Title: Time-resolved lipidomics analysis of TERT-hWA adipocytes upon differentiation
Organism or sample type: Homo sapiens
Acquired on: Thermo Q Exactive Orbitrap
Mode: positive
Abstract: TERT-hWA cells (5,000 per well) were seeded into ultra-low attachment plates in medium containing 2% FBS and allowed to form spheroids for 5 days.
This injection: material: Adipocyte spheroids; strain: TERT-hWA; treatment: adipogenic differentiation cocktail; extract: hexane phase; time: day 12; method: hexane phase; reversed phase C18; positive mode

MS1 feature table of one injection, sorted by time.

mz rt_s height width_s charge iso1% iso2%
543.341 25 1.2e4 19 - - -
508.799 27 1.2e4 32 - - -
462.147 33 1.7e4 32 - - -
499.315 36 1.2e4 19 - - -
316.870 36 1.2e4 16 - - -
460.276 46 3.8e5 8 - - -
352.898 46 3.2e5 13 - - -
282.172 46 3.1e5 11 - - -
420.885 46 3.1e5 11 - - -
372.240 46 3.0e5 8 - - -
488.873 46 2.9e5 11 - - -
498.901 46 2.7e5 16 - - -
253.191 46 2.6e5 8 - - -
504.302 46 2.5e5 8 - - -
474.291 46 2.5e5 11 - - -
556.861 46 2.1e5 16 - - -
252.161 46 2.0e5 11 - - -
566.889 46 1.9e5 13 - - -
410.857 46 1.8e5 16 - - -
546.832 46 1.5e5 21 - - -
284.910 46 1.3e5 16 - - -
342.869 46 1.2e5 13 - - -
422.882 46 1.1e5 11 - - -
383.204 46 1.1e5 19 - - -
412.854 46 1.0e5 11 - - -
457.277 46 1.0e5 11 - - -
354.895 46 8.6e4 13 - - -
408.920 46 4.3e4 19 - - -
362.927 49 3.9e5 13 - - -
372.259 49 3.8e5 13 - - -
430.914 49 3.7e5 11 - - -
430.265 49 3.7e5 11 1 37 -
254.108 49 3.2e5 11 - - -
400.254 49 3.2e5 8 - - -
266.160 49 2.8e5 13 - - -
251.149 49 2.5e5 8 - - -
416.286 49 2.5e5 13 - - -
490.323 49 2.5e5 8 - - -
255.243 49 2.5e5 8 - - -
310.204 49 2.3e5 11 - - -
294.939 49 2.3e5 13 - - -
298.204 49 2.1e5 13 - - -
460.312 49 2.0e5 11 - - -
505.211 49 1.8e5 11 - - -
257.222 49 1.3e5 11 - - -
507.208 49 1.3e5 8 - - -
504.338 49 1.1e5 11 - - -
272.945 49 9.0e4 16 - - -
398.255 49 8.2e4 16 - - -
340.932 49 7.4e4 16 - - -
400.234 49 5.0e4 16 - - -
259.152 49 4.6e4 35 - - -
326.233 49 3.8e4 51 - - -
326.218 51 4.3e5 11 - - -
273.167 51 3.9e5 11 - - -
280.227 51 3.6e5 8 - - -
309.227 51 2.9e5 13 - - -
296.207 51 2.4e5 11 - - -
292.212 51 2.4e5 8 - - -
370.244 51 2.2e5 11 - - -
326.180 51 2.2e5 11 - - -
399.251 51 2.2e5 13 - - -
348.142 51 2.2e5 16 - - -
356.192 51 2.1e5 11 - - -
252.181 51 2.0e5 11 - - -
296.190 51 2.0e5 11 - - -
255.158 51 1.8e5 16 - - -
290.233 51 1.7e5 19 - - -
285.167 51 1.6e5 8 - - -
260.186 51 1.5e5 11 - - -
296.170 51 1.4e5 11 - - -
368.262 51 1.3e5 19 - - -
295.212 51 1.2e5 13 - - -
282.228 51 1.2e5 16 - - -
260.149 51 1.1e5 19 - - -
300.278 51 1.1e5 16 - - -
324.203 51 7.2e4 19 - - -
280.175 51 6.8e4 24 - - -
257.136 51 6.4e4 16 - - -
306.228 51 6.3e4 11 - - -
288.181 51 6.1e4 21 - - -
258.207 51 5.6e4 24 - - -
369.260 54 2.9e5 11 - - -
277.129 54 2.8e5 11 - - -
278.160 54 2.2e5 11 - - -
302.160 54 2.0e5 8 - - -
299.110 54 2.0e5 11 - - -
300.142 54 1.7e5 13 - - -
293.196 54 1.4e5 13 - - -
310.223 54 1.3e5 16 - - -
294.155 54 1.1e5 16 - - -
269.137 54 8.0e4 13 - - -
326.253 54 8.0e4 19 - - -
288.217 54 7.3e4 51 - - -
338.253 54 6.6e4 16 - - -
318.228 54 6.3e4 40 - - -
276.181 54 5.9e4 19 - - -
295.227 54 5.7e4 11 - - -
308.171 57 2.9e5 11 - - -
330.191 57 1.8e5 11 - - -
330.153 57 1.2e5 11 - - -
290.196 57 8.6e4 21 - - -
374.218 57 4.1e4 19 - - -
372.066 59 4.2e5 11 - - -
374.063 59 4.1e5 11 - - -
300.217 59 2.9e5 11 - - -
331.002 59 1.8e5 13 - - -
300.254 59 1.5e5 13 - - -
558.422 59 1.4e5 8 - - -
304.176 59 1.3e5 13 - - -
376.060 59 1.3e5 11 - - -
332.243 59 1.1e5 21 - - -
272.186 59 8.9e4 21 - - -
340.212 59 8.4e4 8 - - -
304.212 59 8.1e4 24 - - -
330.228 59 7.3e4 40 - - -
270.207 59 7.2e4 13 - - -
284.222 59 6.8e4 16 - - -
332.207 59 6.1e4 29 - - -
320.207 59 6.0e4 19 - - -
376.233 59 6.0e4 13 - - -
298.238 59 5.6e4 13 - - -
302.233 59 5.4e4 48 - - -
330.264 59 5.3e4 48 - - -
294.228 59 5.2e4 24 - - -
299.184 59 5.0e4 13 - - -
350.218 59 4.7e4 11 - - -
342.192 59 4.6e4 21 - - -
360.238 59 4.5e4 40 - - -
286.165 59 4.4e4 16 - - -
271.154 59 3.4e4 24 - - -
362.217 59 3.4e4 13 - - -
348.202 59 3.2e4 13 - - -
336.238 59 2.9e4 61 - - -
352.285 59 2.6e4 56 - - -
375.337 62 3.8e5 13 - - -
266.233 62 2.1e5 16 - - -
271.189 62 1.3e5 16 - - -
290.284 62 1.1e5 11 - - -
256.191 62 9.3e4 27 - - -
272.259 62 8.7e4 13 - - -
360.088 62 8.4e4 13 - - -
311.185 62 8.3e4 14 - - -
346.223 62 8.1e4 13 - - -
343.296 62 7.6e4 24 - - -
286.202 62 6.8e4 40 - - -
297.170 62 5.7e4 14 - - -
288.254 62 5.6e4 19 - - -
250.804 62 5.4e4 27 - - -
253.143 62 5.1e4 24 - - -
321.242 62 4.4e4 19 - - -
306.766 62 4.3e4 32 - - -
255.196 62 4.0e4 72 - - -
251.164 62 4.0e4 45 - - -
250.210 62 4.0e4 11 - - -
313.163 62 3.1e4 16 - - -
268.154 62 2.7e4 14 - - -
301.165 65 9.2e4 11 - - -
291.831 65 3.9e4 24 - - -
281.139 65 3.9e4 13 - - -
440.653 65 3.8e4 27 - - -
310.760 65 3.7e4 27 - - -
424.680 65 3.6e4 24 - - -
366.721 65 3.6e4 22 - - -
456.711 65 3.6e4 53 - - -
442.650 65 3.4e4 27 - - -
408.708 65 3.1e4 59 - - -
514.670 65 2.6e4 32 - - -
368.718 65 2.6e4 29 - - -
321.205 65 2.4e4 19 - - -
324.735 68 8.0e4 27 - - -
382.694 68 6.6e4 24 - - -
308.763 68 5.8e4 27 - - -
326.732 68 5.0e4 29 - - -
264.780 68 3.6e4 29 - - -
380.697 68 3.4e4 24 - - -
289.834 68 2.8e4 37 - - -
426.781 68 2.4e4 37 - - -
438.656 68 2.1e4 21 - - -
508.653 68 1.9e4 13 - - -
428.777 68 1.6e4 19 - - -
376.270 70 1.2e5 19 - - -
274.202 70 9.8e4 37 - - -
322.738 70 4.9e4 21 - - -
384.691 70 4.8e4 32 - - -
266.776 70 4.6e4 29 - - -
396.755 70 3.5e4 64 - - -
353.194 70 3.3e4 13 - - -
426.677 70 3.1e4 22 - - -
482.639 70 2.3e4 19 - - -
400.750 70 2.2e4 40 - - -
454.714 70 2.1e4 32 - - -
305.806 70 1.8e4 24 - - -
558.568 70 1.8e4 13 - - -
526.623 70 1.8e4 19 - - -
342.790 70 1.7e4 19 - - -
369.191 73 2.2e5 8 - - -
342.228 73 2.1e5 11 - - -
328.133 73 1.7e5 11 - - -
351.249 73 1.7e5 8 - - -
314.233 73 1.3e5 13 - - -
269.175 73 1.1e5 13 - - -
400.270 73 1.0e5 24 1 24 -
338.797 73 6.9e4 147 - - -
281.175 73 6.7e4 43 - - -
340.793 73 6.1e4 137 - - -
254.824 73 4.8e4 48 - - -
279.196 73 3.5e4 24 - - -
368.822 73 3.1e4 56 - - -
542.595 73 1.9e4 13 - - -
370.259 76 1.4e5 16 - - -
316.248 76 8.6e4 43 - - -
307.248 76 7.7e4 19 - - -
324.275 76 7.2e4 21 - - -
315.136 76 6.0e4 24 - - -
312.783 76 3.8e4 48 - - -
284.850 76 3.4e4 112 3 59 -
374.254 76 3.2e4 35 - - -
732.548 76 3.2e4 16 - - -
372.738 76 2.7e4 35 - - -
404.265 76 2.4e4 13 - - -
430.697 76 2.3e4 27 - - -
300.217 78 2.3e5 13 - - -
283.191 78 1.3e5 11 - - -
328.249 78 1.2e5 11 - - -
306.264 78 9.0e4 8 - - -
251.128 78 8.2e4 11 - - -
314.780 78 6.1e4 40 - - -
402.286 78 5.9e4 21 - - -
296.186 78 4.9e4 8 - - -
398.752 78 4.1e4 61 - - -
316.777 78 3.6e4 48 - - -
271.170 78 3.4e4 29 - - -
292.791 78 2.8e4 80 - - -
257.100 78 2.6e4 16 - - -
374.736 78 1.9e4 29 - - -
432.695 78 1.8e4 27 - - -
277.216 78 1.5e4 13 - - -
323.222 81 2.4e5 8 - - -
368.280 81 2.2e5 11 1 20 -
372.136 81 2.0e5 560 1 24 -
253.180 81 1.2e5 13 - - -
316.212 81 1.1e5 13 - - -
280.838 81 9.9e4 174 - - -
299.176 81 6.7e4 16 - - -
267.160 81 4.9e4 29 - - -
414.285 81 4.7e4 29 - - -
368.243 81 4.6e4 8 - - -
290.794 81 4.4e4 80 - - -
265.181 81 4.2e4 21 - - -
790.589 81 3.5e4 13 - - -
466.667 81 2.6e4 50 - - -
350.218 81 2.2e4 16 - - -
379.252 81 1.7e4 27 - - -
318.792 81 1.5e4 21 - - -
325.162 84 3.9e5 8 - - -
356.243 84 2.5e5 13 1 22 -
334.223 84 1.2e5 13 - - -
258.818 84 3.4e4 59 - - -
348.752 84 2.9e4 59 - - -
406.711 84 2.4e4 48 - - -
292.150 84 2.2e4 110 - - -
464.670 84 2.1e4 27 - - -
374.290 84 1.6e4 21 - - -
358.781 84 1.5e4 13 - - -
370.202 86 1.6e5 16 1 29 -
325.144 86 1.3e5 10 - - -
302.154 86 3.3e4 10 - - -
310.238 86 3.2e4 10 - - -
286.949 86 3.0e4 128 - - -
293.211 86 2.9e4 88 - - -
350.749 86 2.6e4 53 - - -
306.228 86 2.0e4 32 - - -
311.221 86 1.9e4 16 - - -
537.167 86 1.8e4 29 - - -
277.180 89 4.4e5 10 - - -
350.269 89 1.6e5 10 - - -
266.212 89 1.3e5 10 - - -
308.222 89 1.3e5 10 - - -
364.285 89 1.0e5 8 - - -
386.291 89 5.8e4 16 - - -
336.254 89 5.0e4 13 - - -
273.861 89 4.6e4 112 - - -
267.918 89 3.3e4 99 - - -
326.823 89 2.9e4 96 - - -
290.135 89 2.8e4 217 - - -
352.249 89 2.6e4 35 - - -
374.766 89 2.4e4 40 - - -
334.259 89 2.4e4 13 2 62 -
382.837 89 2.0e4 94 - - -
360.275 89 1.8e4 26 - - -
400.912 89 1.5e4 26 - - -
365.816 89 1.5e4 40 - - -
339.217 91 3.3e5 11 - - -
384.275 91 3.3e5 19 1 26 -
388.212 91 2.4e5 13 - - -
337.201 91 1.4e5 11 - - -
366.264 91 5.6e4 11 - - -
290.284 91 5.4e4 29 - - -
428.301 91 2.4e4 24 - - -
275.858 91 1.8e4 59 - - -
401.411 91 1.6e4 40 - - -
382.259 94 3.1e5 11 - - -
354.228 94 1.4e5 11 - - -
325.201 94 8.7e4 32 - - -
378.321 94 5.8e4 11 - - -
310.274 94 4.1e4 11 - - -
307.190 94 2.3e4 21 - - -
287.200 94 2.3e4 91 - - -
356.948 94 2.2e4 142 - - -
354.301 94 2.1e4 11 - - -
326.269 94 2.0e4 35 - - -
358.220 97 7.5e4 11 - - -
265.216 97 6.8e4 16 - - -
358.295 97 5.9e4 21 - - -
289.178 97 5.8e4 8 - - -
340.285 97 4.0e4 24 - - -
368.316 97 3.4e4 16 - - -
430.317 97 2.8e4 24 - - -
281.211 97 2.6e4 29 - - -
543.341 97 2.5e4 56 - - -
294.243 97 2.0e4 13 - - -
323.056 97 1.7e4 29 - - -
280.191 97 1.6e4 16 - - -
351.100 99 2.6e5 11 - - -
330.170 99 1.8e5 11 - - -
344.186 99 1.7e5 11 - - -
251.201 99 8.9e4 13 - - -
372.217 99 6.5e4 11 - - -
372.275 99 5.4e4 24 - - -
551.396 99 5.0e4 13 2 78 -
286.274 99 3.7e4 110 - - -
324.808 99 3.0e4 88 - - -
268.865 99 2.9e4 128 - - -
422.769 99 2.7e4 112 - - -
348.140 99 2.1e4 107 - - -
270.862 99 1.9e4 51 - - -
283.840 99 1.7e4 32 - - -
529.383 102 8.7e4 14 2 51 -
634.453 102 1.7e4 16 - - -
485.357 105 1.9e5 16 2 54 -
507.370 105 1.2e5 13 2 67 -
269.211 105 9.3e4 13 - - -
463.343 108 2.6e5 16 2 63 -
492.317 108 1.2e5 11 - - -
441.287 108 1.1e5 11 - - -
340.261 108 8.1e4 11 - - -
464.286 108 6.5e4 11 - - -
908.652 108 5.6e4 13 1 53 -
289.216 108 3.9e4 27 - - -
746.527 108 3.4e4 16 - - -
332.259 108 2.8e4 32 - - -
352.784 108 2.4e4 70 - - -
315.273 108 2.4e4 11 - - -
426.307 108 2.3e4 16 - - -
790.553 108 1.9e4 11 - - -
352.837 108 1.7e4 32 - - -
304.264 110 3.7e5 11 1 29 -
441.330 110 3.4e5 16 2 56 -
317.115 110 1.7e5 11 - - -
864.626 110 1.0e5 16 1 61 -
265.144 110 9.3e4 13 - - -
278.894 110 9.3e4 211 - - -
352.248 110 8.5e4 11 - - -
282.835 110 7.1e4 273 - - -
310.202 110 6.6e4 11 - - -
338.233 110 4.6e4 16 - - -
380.280 110 4.3e4 16 - - -
284.838 110 3.8e4 147 - - -
491.374 110 3.3e4 11 - - -
378.930 110 3.3e4 160 - - -
339.253 110 3.2e4 24 - - -
302.269 110 2.9e4 21 - - -
354.822 110 2.8e4 94 - - -
328.820 110 2.5e4 78 - - -
440.359 110 2.1e4 10 - - -
532.385 110 1.9e4 13 - - -
350.254 110 1.5e4 40 - - -
419.317 113 2.9e5 16 2 50 -
820.600 113 2.0e5 16 1 49 12
281.173 113 8.2e4 10 - - -
702.500 113 6.9e4 13 - - -
321.242 113 3.1e4 29 - - -
481.357 113 2.6e4 142 - - -
402.358 113 2.1e4 40 - - -
437.346 113 1.8e4 46 - - -
371.316 113 1.5e4 24 - - -
281.843 113 1.5e4 45 - - -
776.573 115 4.3e5 13 1 44 12
444.309 115 2.1e5 11 - - -
273.185 115 1.4e5 13 - - -
658.474 115 7.7e4 21 1 40 -
318.243 115 7.6e4 13 - - -
397.304 115 6.2e4 16 - - -
318.166 115 3.1e4 158 - - -
309.283 115 2.4e4 104 - - -
301.293 115 2.1e4 24 - - -
274.165 115 1.7e4 24 - - -
453.341 115 1.4e4 40 - - -
386.291 118 1.4e5 16 - - -
